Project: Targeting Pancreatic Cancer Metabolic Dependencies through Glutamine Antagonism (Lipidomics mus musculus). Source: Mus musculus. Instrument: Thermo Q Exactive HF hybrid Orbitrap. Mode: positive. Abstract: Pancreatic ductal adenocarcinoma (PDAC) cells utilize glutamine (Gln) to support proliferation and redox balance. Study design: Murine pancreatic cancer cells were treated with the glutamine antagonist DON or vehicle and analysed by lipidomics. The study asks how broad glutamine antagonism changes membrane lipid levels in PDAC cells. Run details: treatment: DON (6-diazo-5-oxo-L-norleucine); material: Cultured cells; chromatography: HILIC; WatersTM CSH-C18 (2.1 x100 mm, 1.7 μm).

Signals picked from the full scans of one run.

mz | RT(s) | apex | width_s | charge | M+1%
472.275 | 1060 | 1.2e4 | 21 | - | -
1494.467 | 1061 | 1.4e5 | 6 | 1 | 147
878.759 | 1061 | 4.2e4 | 10 | 1 | 55
919.786 | 1061 | 3.1e4 | 12 | 1 | 59
908.769 | 1061 | 2.9e4 | 6 | - | -
776.712 | 1061 | 2.7e4 | 16 | 1 | 68
934.785 | 1061 | 1.8e4 | 6 | - | -
468.316 | 1061 | 1.6e4 | 23 | - | -
393.290 | 1061 | 1.4e4 | 106 | - | -
432.280 | 1061 | 1.4e4 | 22 | - | -
759.487 | 1061 | 1.3e4 | 44 | - | -
443.304 | 1061 | 1.2e4 | 81 | - | -
416.215 | 1063 | 1.7e4 | 84 | - | -
799.678 | 1065 | 1.6e5 | 7 | 1 | 50
864.801 | 1065 | 1.5e5 | 7 | 1 | 65
878.817 | 1065 | 1.2e5 | 7 | 1 | 72
902.817 | 1065 | 3.8e4 | 9 | 1 | 75
549.487 | 1065 | 3.6e4 | 7 | - | -
852.801 | 1065 | 3.5e4 | 5 | - | -
575.503 | 1065 | 3.0e4 | 7 | - | -
841.668 | 1065 | 2.9e4 | 5 | - | -
764.712 | 1065 | 1.4e4 | 8 | - | -
420.296 | 1065 | 1.2e4 | 98 | - | -
916.832 | 1066 | 1.6e5 | 10 | 1 | 61
930.848 | 1066 | 1.3e5 | 12 | 1 | 77
867.683 | 1066 | 2.0e4 | 8 | - | -
1946.501 | 1066 | 1.7e4 | 6 | 1 | 113
808.651 | 1067 | 2.0e4 | 44 | - | -
505.835 | 1067 | 1.3e4 | 34 | - | -
877.725 | 1069 | 9.7e4 | 12 | 1 | 61
828.743 | 1069 | 7.3e4 | 8 | 1 | 51
942.848 | 1069 | 6.3e4 | 10 | 1 | 63
869.770 | 1069 | 4.7e4 | 8 | 1 | 65
802.728 | 1069 | 4.4e4 | 10 | - | -
884.770 | 1069 | 3.8e4 | 13 | - | -
843.754 | 1069 | 3.2e4 | 10 | 1 | 48
1075.915 | 1069 | 1.2e4 | 44 | - | -
963.811 | 1070 | 1.7e5 | 7 | 1 | 73
1568.486 | 1070 | 1.4e5 | 4 | 1 | 148
882.811 | 1070 | 9.0e4 | 6 | 1 | 63
